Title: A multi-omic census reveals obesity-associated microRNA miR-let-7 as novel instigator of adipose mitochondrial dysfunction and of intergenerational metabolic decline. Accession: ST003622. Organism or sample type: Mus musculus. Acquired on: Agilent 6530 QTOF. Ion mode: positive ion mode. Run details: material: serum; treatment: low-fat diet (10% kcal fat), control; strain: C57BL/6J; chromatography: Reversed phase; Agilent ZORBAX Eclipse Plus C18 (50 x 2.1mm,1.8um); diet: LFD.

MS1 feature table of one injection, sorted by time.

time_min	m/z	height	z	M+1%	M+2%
5.44	209.116	1.9e3	-	-	-
5.44	141.027	9.2e2	-	-	-
5.44	133.042	8.3e2	-	-	-
5.44	93.070	7.4e2	-	-	-
5.44	171.139	7.2e2	-	-	-
5.44	183.100	7.1e2	-	-	-
5.45	676.334	8.7e2	-	-	-
5.46	274.185	1.5e3	-	-	-
5.46	158.002	1.4e3	-	-	-
5.46	439.178	9.8e2	-	-	-
5.46	211.169	7.9e2	-	-	-
5.47	585.271	1.1e3	-	-	-
5.47	549.203	9.6e2	-	-	-
5.47	304.026	2.1e3	-	-	-
5.47	173.117	8.1e2	-	-	-
5.47	345.051	8.1e2	-	-	-
5.47	99.079	8.1e2	-	-	-
5.47	164.027	7.2e2	-	-	-
5.48	253.044	9.0e2	-	-	-
5.48	793.335	1.9e3	1	30	-
5.49	122.061	2.5e3	-	-	-
5.49	105.044	8.7e2	-	-	-
5.49	147.080	1.6e3	-	-	-
5.50	93.070	9.7e2	-	-	-
5.50	200.162	9.1e2	-	-	-
5.51	202.144	3.4e3	-	-	-
5.51	263.088	2.4e3	-	-	-
5.51	314.211	9.3e2	-	-	-
5.51	258.134	3.7e3	-	-	-
5.52	241.105	1.6e3	-	-	-
5.53	89.060	2.4e3	-	-	-
5.53	109.100	1.3e3	-	-	-
5.53	185.053	9.8e2	-	-	-
5.53	130.064	1.0e3	-	-	-
5.54	190.087	2.5e3	-	-	-
5.54	200.131	1.0e3	-	-	-
5.54	166.094	7.9e2	-	-	-
5.54	103.053	8.7e2	-	-	-
5.54	235.167	7.6e2	-	-	-
5.55	307.116	4.3e3	-	-	-
